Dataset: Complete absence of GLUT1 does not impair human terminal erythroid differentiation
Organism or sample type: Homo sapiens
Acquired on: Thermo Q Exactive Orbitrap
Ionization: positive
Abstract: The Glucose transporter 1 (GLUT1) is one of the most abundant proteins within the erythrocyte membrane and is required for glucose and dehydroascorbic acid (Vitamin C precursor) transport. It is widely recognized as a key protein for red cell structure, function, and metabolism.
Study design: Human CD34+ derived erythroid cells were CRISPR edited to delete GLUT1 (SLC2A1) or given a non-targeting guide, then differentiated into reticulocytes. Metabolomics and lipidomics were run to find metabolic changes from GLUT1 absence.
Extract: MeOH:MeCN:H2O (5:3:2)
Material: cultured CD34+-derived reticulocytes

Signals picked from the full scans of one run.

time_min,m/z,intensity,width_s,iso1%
3.29,781.187,1.7e4,4,66
3.29,504.306,1.3e4,11,-
3.29,142.134,1.2e4,23,-
3.29,468.389,7.4e3,15,-
3.29,301.141,7.2e3,8,-
3.29,449.254,6.1e3,4,-
3.30,256.263,2.1e5,3,15
3.30,750.542,9.4e4,37,-
3.30,776.231,4.5e4,4,72
3.30,772.524,4.0e4,37,-
3.30,804.263,2.4e4,4,-
3.30,805.263,2.0e4,3,63
3.30,775.540,1.4e4,20,-
3.30,354.318,1.3e4,28,-
3.30,648.628,8.5e3,20,-
3.30,730.572,6.5e3,6,-
3.30,801.555,6.5e3,14,-
3.31,862.509,8.2e3,19,-
3.31,172.152,6.6e3,12,-
3.31,398.340,6.6e3,5,-
3.32,123.079,2.1e5,18,-
3.32,82.053,1.6e5,15,-
3.32,100.059,2.8e4,22,-
3.32,167.093,1.9e4,16,-
3.32,112.095,1.7e4,16,-
3.32,153.089,1.1e4,30,-
3.32,100.087,8.5e3,11,-
3.32,872.536,6.9e3,5,-
3.32,564.366,5.8e3,4,-
3.34,127.050,6.4e3,3,-
3.34,773.527,2.2e4,34,-
3.34,367.335,1.5e4,4,-
3.34,132.102,7.9e3,8,-
3.34,501.375,7.8e3,12,-
3.34,595.433,7.2e3,3,-
3.35,227.125,9.3e3,26,-
3.35,759.221,8.0e3,21,-
3.35,771.570,7.9e3,14,-
3.35,115.574,7.8e3,8,-
3.35,772.581,7.2e3,25,-
3.35,744.587,6.8e3,5,-
3.35,582.207,6.5e3,8,-
3.35,195.088,6.0e3,8,-
3.35,193.131,5.8e3,6,-
3.36,777.559,1.0e4,37,-
3.36,610.183,5.9e3,8,-
3.37,336.326,1.3e5,3,26
3.37,76.040,3.3e4,19,-
3.37,149.095,8.7e3,26,-
3.37,785.647,7.4e3,20,-
3.37,116.082,7.1e3,11,-
3.37,130.086,6.5e3,19,-
3.38,164.101,1.8e4,34,-
3.39,380.256,8.9e3,21,-
3.39,813.619,7.8e3,11,-
3.39,782.059,7.7e3,9,-
3.39,171.099,7.2e3,18,-
3.39,799.540,6.5e3,7,-
3.39,148.935,6.1e3,7,-
3.39,720.550,6.0e3,4,-
3.39,101.097,5.8e3,4,-
3.40,496.339,1.4e4,12,-
3.40,137.071,7.7e3,5,-
3.40,701.558,7.4e3,9,-
3.40,809.647,7.0e3,7,-
3.40,204.088,6.5e3,5,-
3.40,163.098,2.2e5,33,-
3.40,98.072,1.3e5,33,-
3.40,96.056,8.1e4,22,-
3.40,120.056,6.9e4,33,-
3.40,68.050,6.2e4,19,-
3.40,96.069,5.3e4,32,-
3.40,135.079,4.5e4,32,-
3.40,112.063,2.5e4,33,-
3.40,115.051,2.3e4,20,-
3.40,111.056,2.1e4,34,-
3.40,75.056,2.1e4,25,-
3.40,79.030,2.1e4,19,-
3.40,139.074,2.1e4,17,-
3.40,84.045,2.0e4,33,-
3.40,117.066,1.9e4,25,-
3.40,94.053,1.9e4,33,-
3.40,98.048,1.8e4,23,-
3.40,284.294,1.7e4,4,-
3.40,129.066,1.4e4,19,-
3.40,97.040,1.4e4,36,-
3.40,174.090,1.3e4,20,-
3.40,93.045,1.2e4,32,-
3.40,728.557,1.2e4,25,-
3.40,74.048,1.2e4,33,-
3.40,86.037,9.5e3,30,-
3.40,180.077,8.9e3,19,-
3.40,831.570,7.1e3,19,-
3.40,220.119,6.8e3,15,-
3.40,518.321,6.7e3,6,-
3.40,872.536,6.1e3,7,-
3.41,142.061,1.0e4,21,-
3.42,180.090,7.0e3,3,-
3.43,111.092,2.6e5,16,-
3.43,126.103,2.2e5,16,-
3.43,97.077,1.3e5,34,-
3.43,110.072,1.3e5,33,-
3.43,95.061,1.0e5,33,-
3.43,153.113,1.0e5,16,8
3.43,137.082,8.4e4,25,-
3.43,124.051,8.3e4,32,-
3.43,109.076,7.6e4,33,-
3.43,138.066,6.8e4,33,-
3.43,138.103,6.6e4,21,-
3.43,151.098,6.4e4,16,-
3.43,150.103,4.6e4,16,-
3.43,140.118,4.6e4,16,-
3.43,152.082,4.3e4,33,-
3.43,160.074,3.1e4,17,-
3.43,123.092,2.7e4,33,-
3.43,192.124,2.3e4,16,-
3.43,123.067,1.8e4,15,-
3.43,180.124,1.8e4,16,-
3.43,106.040,1.6e4,35,-
3.43,178.109,1.6e4,21,-
3.43,218.103,1.5e4,15,-
3.43,154.134,1.5e4,15,-
3.43,82.066,1.5e4,35,-
3.43,114.067,1.4e4,17,-
3.43,137.107,1.4e4,21,-
3.43,166.134,1.4e4,22,-
3.43,139.098,1.4e4,18,-
3.43,164.118,1.3e4,17,-
3.43,191.093,1.1e4,31,-
3.43,168.113,1.0e4,15,-
3.43,164.082,7.6e3,16,-
3.43,178.085,7.5e3,6,-
3.43,88.096,7.4e3,19,-
3.43,162.103,7.4e3,5,-
3.43,139.087,6.8e3,5,-
3.44,122.071,2.1e5,32,-
3.44,136.087,1.3e5,33,8
3.44,74.061,5.8e4,34,-
3.44,155.129,5.7e4,16,-
3.44,71.061,4.8e4,34,-
3.44,108.056,3.5e4,32,-
3.44,152.118,3.5e4,17,-
3.44,177.113,2.7e4,22,-
3.44,197.103,2.6e4,22,-
3.44,135.067,2.6e4,17,-
3.44,202.109,2.3e4,32,-
3.44,200.093,2.1e4,26,-
3.44,101.035,1.6e4,19,-
3.44,190.109,1.4e4,17,-
3.44,142.097,1.4e4,18,-
3.44,955.589,1.3e4,2,-
3.44,150.066,1.2e4,18,-
3.44,176.106,1.2e4,32,-
3.44,174.128,1.0e4,77,-
3.44,128.082,1.0e4,34,-
3.44,102.075,1.0e4,25,-
3.44,758.221,9.6e3,34,-
3.44,166.117,7.2e3,25,-
3.44,496.420,7.0e3,10,-
3.44,154.061,6.0e3,9,-
3.45,154.097,2.7e4,17,-
3.45,165.077,2.6e4,33,-
3.45,87.056,2.4e4,22,-
3.45,776.556,2.1e4,25,-
3.45,177.077,1.8e4,34,-
3.45,838.507,1.6e4,30,51
3.45,786.504,1.3e4,13,-
3.45,132.056,1.1e4,13,-
3.45,646.613,1.0e4,36,-
3.45,797.522,9.4e3,19,-
3.45,193.145,9.2e3,4,-
3.45,206.103,8.6e3,18,-
3.45,795.510,8.6e3,11,-
3.45,229.136,6.7e3,8,-
3.45,172.152,6.0e3,9,-
3.45,146.048,5.8e3,6,-
3.46,764.521,2.7e4,25,61
3.46,742.569,1.2e4,4,-
3.46,798.634,7.4e3,20,-
3.46,731.605,7.2e3,23,-
3.47,101.071,1.9e5,86,-
3.47,107.061,5.9e4,17,-
3.47,431.313,1.2e4,2,-
3.47,755.539,1.1e4,30,-
3.47,267.185,1.1e4,72,-
3.47,89.072,9.5e3,16,-
3.47,298.310,2.2e4,3,-
3.47,578.381,1.3e4,5,-
3.47,702.540,1.1e4,32,-
3.47,812.515,1.0e4,24,-
3.47,730.537,9.9e3,31,-
3.47,176.143,7.1e3,17,-
3.47,787.664,6.9e3,21,-
3.47,142.159,6.3e3,7,-
3.47,787.508,5.9e3,4,-
3.47,815.690,5.9e3,5,-
3.47,142.111,5.9e3,7,-
3.48,485.381,1.1e4,2,-
3.48,701.558,6.6e3,3,-
3.48,385.292,6.6e3,23,-
